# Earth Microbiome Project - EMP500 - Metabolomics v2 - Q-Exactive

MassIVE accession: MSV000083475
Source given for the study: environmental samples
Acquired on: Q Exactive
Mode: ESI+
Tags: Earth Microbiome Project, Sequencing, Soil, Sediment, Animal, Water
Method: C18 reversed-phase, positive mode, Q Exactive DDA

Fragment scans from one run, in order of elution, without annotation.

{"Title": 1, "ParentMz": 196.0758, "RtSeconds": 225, "peaks": {"196.0756": 100, "153.0379": 1, "131.9743": 24, "113.9637": 29, "90.9477": 3, "72.9374": 5}}

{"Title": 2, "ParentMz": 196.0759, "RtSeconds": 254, "peaks": {"196.0758": 100, "131.9744": 29, "113.9638": 44, "108.9582": 2, "90.9476": 5, "72.9375": 11}}

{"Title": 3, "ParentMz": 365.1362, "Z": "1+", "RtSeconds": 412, "peaks": {"365.1351": 100, "362.9566": 7, "301.8999": 7, "290.8001": 7, "194.8028": 8, "169.1391": 8, "114.1419": 7, "52.9193": 5, "50.0256": 5}}

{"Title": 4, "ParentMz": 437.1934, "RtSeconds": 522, "peaks": {"437.1940": 100, "277.8617": 6, "114.0735": 6, "75.0379": 5, "67.9479": 5}}

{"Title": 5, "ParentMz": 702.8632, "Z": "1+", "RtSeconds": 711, "peaks": {"608.8254": 4, "587.7417": 3, "430.9120": 4, "362.9254": 9, "226.9732": 7, "226.9517": 100, "213.8334": 3, "210.1970": 3, "158.9641": 60, "90.9767": 42}}

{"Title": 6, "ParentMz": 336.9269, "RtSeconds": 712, "peaks": {"200.9526": 15, "64.9778": 100}}

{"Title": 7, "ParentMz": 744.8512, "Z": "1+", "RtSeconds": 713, "peaks": {"695.5307": 9, "573.9266": 9, "336.9268": 26, "331.1760": 8, "301.8643": 8, "200.9522": 100, "64.9778": 40, "50.9312": 6}}

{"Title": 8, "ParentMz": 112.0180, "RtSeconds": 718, "peaks": {"106.9630": 16, "98.0073": 49, "89.0020": 100, "88.9525": 57, "88.0043": 6, "70.9421": 82}}

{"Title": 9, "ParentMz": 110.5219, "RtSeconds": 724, "peaks": {"97.0096": 7, "96.0094": 8, "90.9477": 4, "88.0043": 16, "87.0042": 100, "77.9990": 16, "72.9374": 4}}

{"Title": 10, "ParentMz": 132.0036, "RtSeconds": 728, "peaks": {"122.0193": 32, "121.9661": 10, "115.9640": 4, "113.9638": 65, "108.9583": 25, "99.0033": 17, "98.0073": 7, "97.0096": 16, "90.9478": 80, "90.9033": 9, "89.0021": 11, "88.0043": 27, "72.9374": 100, "62.9295": 12}}
